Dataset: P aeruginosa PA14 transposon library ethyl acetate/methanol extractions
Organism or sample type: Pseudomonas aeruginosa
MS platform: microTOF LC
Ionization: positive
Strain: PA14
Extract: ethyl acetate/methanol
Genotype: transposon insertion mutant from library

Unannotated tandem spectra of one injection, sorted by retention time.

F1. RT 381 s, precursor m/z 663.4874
m/z 551.3310 (100%), 495.2658 (86%), 439.2051 (63%), 607.3879 (49%), 383.1444 (48%), 552.3354 (42%), 496.2731 (27%), 608.3930 (20%), 440.2100 (16%), 497.2769 (14%), 384.1530 (7%), 661.4627 (6%), 328.0951 (6%), 339.2967 (6%), 364.1835 (6%), 402.1544 (6%), 277.2376 (5%), 327.0748 (5%), 147.1145 (5%), 301.2013 (5%), 310.3076 (5%), 382.8338 (5%), 429.3811 (5%), 496.0465 (5%), 609.4022 (5%), 385.1505 (5%), 553.3347 (4%)

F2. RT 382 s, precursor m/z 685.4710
m/z 327.2287 (100%), 354.3116 (90%), 359.9129 (68%), 609.4490 (66%), 553.3939 (54%), 260.1651 (51%), 627.2971 (51%), 308.1096 (49%), 681.6979 (46%), 681.8647 (34%)

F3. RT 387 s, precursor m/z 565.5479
m/z 294.0620 (100%), 265.2584 (20%), 368.3449 (18%), 311.2907 (16%), 266.2456 (12%), 97.0655 (11%), 135.1222 (10%), 185.1663 (9%), 247.2544 (9%), 266.0792 (9%), 268.1733 (8%), 562.3665 (8%), 167.1434 (8%), 97.1094 (8%), 270.1918 (8%), 157.1207 (8%), 177.1704 (8%), 295.0694 (7%), 369.3457 (7%), 279.0437 (7%), 298.9694 (7%), 207.1834 (7%), 250.1963 (7%), 563.3798 (7%), 209.1884 (6%), 327.0323 (6%), 353.2680 (6%), 283.2549 (6%)

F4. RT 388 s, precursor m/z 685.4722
m/z 354.7926 (100%), 496.2735 (98%), 583.3768 (90%), 211.0928 (68%), 273.1663 (68%), 564.7142 (68%), 172.1002 (65%), 354.3005 (65%), 309.2865 (62%), 276.1772 (60%), 268.2788 (55%), 125.0196 (52%), 328.2336 (52%), 681.7109 (52%), 339.3318 (50%), 306.2336 (48%), 382.3100 (48%)

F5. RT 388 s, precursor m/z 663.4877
m/z 495.2671 (100%), 551.3302 (98%), 439.2038 (90%), 661.4891 (33%), 607.3945 (32%), 496.2682 (31%), 440.2019 (24%), 383.1444 (22%), 327.0864 (20%), 552.3303 (19%), 608.3964 (18%), 663.4839 (8%), 333.9933 (6%), 363.1772 (6%), 384.1570 (6%), 553.6503 (5%), 591.3794 (5%), 353.2215 (5%), 147.1222 (5%), 471.1109 (5%), 553.3354 (4%), 439.9194 (4%), 441.2173 (4%), 564.8052 (4%), 291.0114 (4%), 301.0242 (4%), 328.0789 (4%), 634.3432 (4%)

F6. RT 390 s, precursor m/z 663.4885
m/z 495.2732 (100%), 551.3327 (97%), 439.2085 (71%), 496.2763 (41%), 661.4875 (35%), 384.1458 (26%), 383.1425 (23%), 607.3910 (20%), 552.3337 (16%), 440.2118 (15%), 441.2003 (14%), 327.0801 (12%), 307.1174 (11%), 148.1211 (8%), 407.2833 (8%), 608.4129 (8%), 251.0548 (7%), 383.0057 (7%), 660.3348 (7%), 497.2858 (6%), 329.0768 (6%), 363.1740 (5%), 290.0223 (5%), 553.6797 (5%), 622.1042 (5%), 61.0906 (5%)

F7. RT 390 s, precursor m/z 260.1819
m/z 175.0668 (100%), 147.0702 (32%), 188.0771 (30%), 176.0735 (25%), 186.0961 (23%), 258.1440 (22%), 130.0656 (21%), 104.0545 (19%), 162.0653 (18%), 184.1015 (17%)

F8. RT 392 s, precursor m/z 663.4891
m/z 495.2692 (100%), 551.3297 (98%), 439.2033 (59%), 661.4847 (58%), 383.1407 (40%), 607.3976 (40%), 552.3295 (30%), 496.2675 (26%), 440.2153 (10%), 290.7815 (9%), 554.8779 (9%), 328.1111 (8%), 441.2149 (7%), 609.4117 (7%), 359.8031 (7%), 497.2445 (7%), 327.0808 (6%), 384.1562 (6%), 553.3419 (6%), 312.1163 (6%), 660.3200 (6%), 393.2157 (5%), 608.4249 (5%), 323.1929 (5%), 606.9321 (4%), 440.0861 (4%), 552.5555 (4%)

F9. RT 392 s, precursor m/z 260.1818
m/z 175.0635 (100%), 186.0519 (44%), 176.0870 (27%), 129.0638 (24%), 188.0742 (24%), 258.1634 (23%), 174.0616 (22%), 158.0647 (19%), 159.0680 (17%), 134.0645 (16%), 202.0859 (16%), 241.1542 (16%), 146.0564 (14%)

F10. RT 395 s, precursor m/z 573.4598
m/z 288.1947 (100%), 298.2066 (78%), 339.1896 (76%), 286.1805 (73%), 313.0973 (67%), 284.1675 (59%), 413.2213 (59%), 186.0521 (55%), 287.1842 (55%), 271.1881 (49%), 422.2368 (49%), 285.1570 (47%), 469.2568 (47%), 270.1918 (43%), 379.1492 (43%), 314.0906 (37%)

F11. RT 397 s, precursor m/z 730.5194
m/z 686.4382 (100%), 685.4392 (36%), 687.4457 (30%), 509.6533 (9%), 688.4393 (9%), 509.3344 (8%), 166.0989 (4%), 247.8232 (4%), 509.9812 (4%), 210.1213 (4%), 703.4500 (4%), 265.1762 (3%), 479.2392 (3%), 69.0510 (3%), 109.1045 (3%), 283.1699 (3%), 177.1116 (3%), 381.3257 (2%), 657.4922 (2%), 333.1831 (2%), 398.8371 (2%), 589.5201 (2%), 654.3251 (2%), 686.7411 (2%)

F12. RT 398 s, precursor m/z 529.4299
m/z 400.4427 (100%), 244.1441 (80%), 511.7857 (77%), 185.9919 (69%), 161.0283 (67%), 211.1389 (67%), 284.2758 (67%), 471.5256 (67%), 233.1162 (54%), 440.9224 (54%), 526.6952 (49%)

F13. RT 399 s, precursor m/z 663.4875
m/z 495.2641 (100%), 551.3312 (77%), 439.2069 (65%), 383.1430 (39%), 496.2670 (39%), 552.3382 (37%), 607.3908 (28%), 608.3992 (15%), 440.2159 (12%), 327.0801 (10%), 384.1513 (10%), 307.1180 (6%), 497.2797 (6%), 269.0620 (5%), 363.1616 (5%), 553.3304 (4%), 553.6944 (4%), 554.3317 (4%), 639.4303 (4%), 385.1939 (4%), 503.0694 (4%), 609.3951 (4%), 661.5004 (4%), 302.1528 (3%), 411.1386 (3%), 485.3564 (3%), 377.2039 (3%), 536.9485 (3%)

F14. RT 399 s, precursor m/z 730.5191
m/z 686.4390 (100%), 687.4447 (33%), 685.4349 (33%), 688.4484 (4%), 509.6617 (3%), 188.1102 (3%), 574.4802 (3%), 144.0838 (3%), 509.3300 (3%), 418.0045 (3%), 158.9722 (2%), 704.4691 (2%), 705.4417 (2%), 495.2745 (2%)

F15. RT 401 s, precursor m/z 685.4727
m/z 606.2766 (100%), 552.3412 (71%), 338.8861 (62%), 419.2185 (62%), 411.9415 (60%), 177.1204 (57%), 309.1186 (57%), 347.1739 (57%), 542.2213 (55%), 571.4301 (55%), 372.1706 (50%), 439.1848 (50%), 529.3552 (50%), 315.1097 (48%), 316.2423 (48%), 441.2177 (48%), 496.2670 (45%), 553.3777 (45%), 440.2355 (36%)

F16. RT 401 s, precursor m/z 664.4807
m/z 495.2713 (100%), 551.3272 (83%), 439.2047 (69%), 607.3941 (65%), 383.1460 (62%), 552.3347 (32%), 496.2691 (27%), 327.0777 (15%), 440.2145 (15%), 608.3957 (14%), 497.2764 (12%), 384.1464 (12%), 609.3953 (9%), 403.1267 (7%), 553.3452 (7%), 308.1176 (7%), 209.8723 (7%), 328.0794 (6%), 498.3779 (6%), 385.1255 (6%), 546.8474 (6%), 307.1125 (5%), 329.0484 (5%), 341.3666 (5%), 468.1827 (5%), 252.0530 (4%), 382.8590 (4%), 409.2677 (4%)

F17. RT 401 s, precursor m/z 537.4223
m/z 286.1819 (100%), 260.1716 (58%), 371.1875 (44%), 370.2179 (30%), 155.0906 (25%), 351.1642 (25%), 535.3559 (25%)

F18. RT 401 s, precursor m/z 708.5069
m/z 608.4106 (100%), 551.3367 (98%), 664.9515 (71%), 495.2804 (67%), 622.3440 (65%), 607.3871 (62%), 133.0929 (56%), 376.8212 (56%), 496.2740 (54%), 601.7178 (54%), 451.2088 (52%), 488.3253 (52%), 439.2244 (50%), 609.3882 (48%), 147.1224 (46%), 663.4498 (44%), 376.3140 (40%), 665.4447 (40%), 552.3250 (31%)

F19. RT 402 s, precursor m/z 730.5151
m/z 686.4440 (100%), 687.4465 (39%), 685.4432 (32%), 688.4436 (8%), 664.9515 (3%), 589.5260 (3%), 417.7059 (2%), 689.4415 (2%)

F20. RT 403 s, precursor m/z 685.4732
m/z 188.1109 (100%), 439.1988 (57%), 372.1588 (51%), 440.2280 (49%), 355.8028 (45%), 308.1112 (44%), 319.9833 (44%), 588.1608 (44%), 496.2726 (42%), 497.2834 (36%), 547.5192 (36%), 420.3031 (35%), 553.3367 (35%), 353.8096 (32%), 354.3056 (32%), 442.3304 (32%), 683.7988 (31%), 645.6490 (30%), 385.1386 (29%), 441.3054 (29%), 605.2419 (29%), 620.8986 (29%), 100.1230 (27%), 329.2514 (27%), 377.2178 (26%), 495.2811 (26%), 666.4655 (25%), 682.3071 (25%)

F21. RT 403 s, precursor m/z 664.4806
m/z 495.2715 (100%), 551.3323 (57%), 439.2083 (48%), 607.3903 (34%), 552.3370 (31%), 496.2728 (29%), 383.1440 (25%), 608.3987 (19%), 440.2099 (16%), 384.1477 (15%), 327.0881 (11%), 553.3339 (9%), 441.2158 (4%), 158.0980 (4%), 139.8465 (4%), 385.1454 (4%), 175.0989 (3%), 221.1478 (3%), 307.1137 (3%), 144.0844 (3%), 85.1007 (3%), 368.0751 (3%), 557.4077 (2%), 498.2932 (2%), 479.2268 (2%), 548.4839 (2%), 497.1555 (2%), 497.2976 (2%)

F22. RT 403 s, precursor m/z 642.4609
m/z 210.1035 (100%), 553.0069 (94%), 244.1785 (88%), 177.1148 (85%), 149.1319 (71%), 421.2446 (68%), 447.6553 (68%), 286.1649 (62%), 443.2962 (62%), 601.6091 (59%), 347.1625 (56%)

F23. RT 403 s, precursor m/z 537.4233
m/z 260.1766 (100%), 369.2136 (44%), 378.2213 (44%), 495.2811 (44%)

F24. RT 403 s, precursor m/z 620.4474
m/z 579.3347 (100%), 577.3779 (96%), 87.0462 (74%), 144.0844 (74%), 242.9611 (74%), 409.1393 (73%), 618.3598 (73%), 537.4087 (69%), 618.4708 (67%), 240.9622 (65%), 207.0654 (59%), 288.2241 (49%), 177.1083 (47%), 310.1735 (43%), 170.9402 (41%), 241.9685 (39%), 289.1772 (39%), 439.2389 (39%), 491.3593 (39%), 491.7692 (37%)

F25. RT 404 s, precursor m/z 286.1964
m/z 186.0583 (100%), 146.0652 (90%), 176.0676 (87%), 198.0841 (55%), 159.0693 (51%), 201.0738 (41%), 188.0770 (39%), 175.0637 (37%), 212.1133 (34%), 281.1899 (33%), 199.0632 (29%), 162.0497 (24%), 196.0974 (23%), 185.1353 (16%)

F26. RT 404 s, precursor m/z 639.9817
m/z 133.0931 (100%), 333.2191 (88%), 146.0960 (78%), 99.1241 (74%), 178.1146 (66%), 166.0912 (62%), 219.1333 (57%), 252.1072 (53%), 613.3452 (48%), 160.0758 (47%), 283.2515 (47%), 520.6509 (45%), 162.9109 (43%), 287.1861 (43%), 144.0767 (41%), 485.8500 (41%), 499.3752 (41%), 284.1693 (36%), 435.2002 (36%), 177.1376 (34%), 421.2446 (33%)

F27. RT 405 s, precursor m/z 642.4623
m/z 144.0829 (100%), 610.6005 (94%), 243.9554 (77%), 299.1803 (73%), 419.2316 (69%), 611.3253 (69%), 218.1150 (63%), 463.2853 (62%), 468.9968 (62%), 290.1749 (60%), 297.3089 (60%), 333.1801 (56%), 598.9844 (54%), 459.3013 (52%), 377.2296 (48%), 427.3100 (48%), 375.2019 (46%), 89.0617 (44%), 200.1797 (44%), 456.3552 (44%), 465.2907 (42%), 627.4910 (42%), 514.3857 (40%), 420.3417 (38%), 422.2257 (37%), 617.4241 (37%), 639.1247 (25%)

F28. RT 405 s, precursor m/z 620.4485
m/z 242.9719 (100%), 411.1451 (75%), 89.0617 (70%), 80.0561 (68%), 240.9639 (62%), 289.1659 (61%), 337.1398 (59%), 420.2372 (55%), 409.1473 (52%), 133.0855 (48%), 577.3328 (48%), 603.3293 (48%), 85.1064 (46%), 513.3741 (45%), 166.0992 (43%), 151.0998 (42%), 303.1295 (42%), 385.7331 (41%), 144.0842 (38%), 507.2973 (38%), 177.0186 (36%), 90.0631 (35%), 243.3086 (35%), 578.3195 (35%), 581.3622 (35%), 443.2955 (33%), 570.5466 (33%), 579.3134 (33%)

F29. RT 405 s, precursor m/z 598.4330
m/z 596.3068 (100%), 568.8730 (81%), 260.1661 (72%), 581.3622 (68%), 314.2729 (57%), 451.2358 (57%), 313.2906 (55%), 574.3900 (53%), 251.1462 (51%), 465.2494 (45%), 168.0106 (43%), 312.3210 (43%), 569.3140 (40%)

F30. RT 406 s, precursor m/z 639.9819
m/z 144.0765 (100%), 307.2163 (100%), 283.2604 (95%), 312.2196 (93%), 599.3901 (90%), 166.0992 (88%), 397.2100 (86%), 73.0316 (81%), 495.2662 (79%), 499.3745 (76%), 377.2173 (67%), 177.1204 (64%), 471.3188 (64%), 486.3271 (64%), 89.0617 (62%), 421.2510 (62%), 513.3886 (62%), 244.1246 (60%), 362.3855 (60%), 375.2266 (57%)
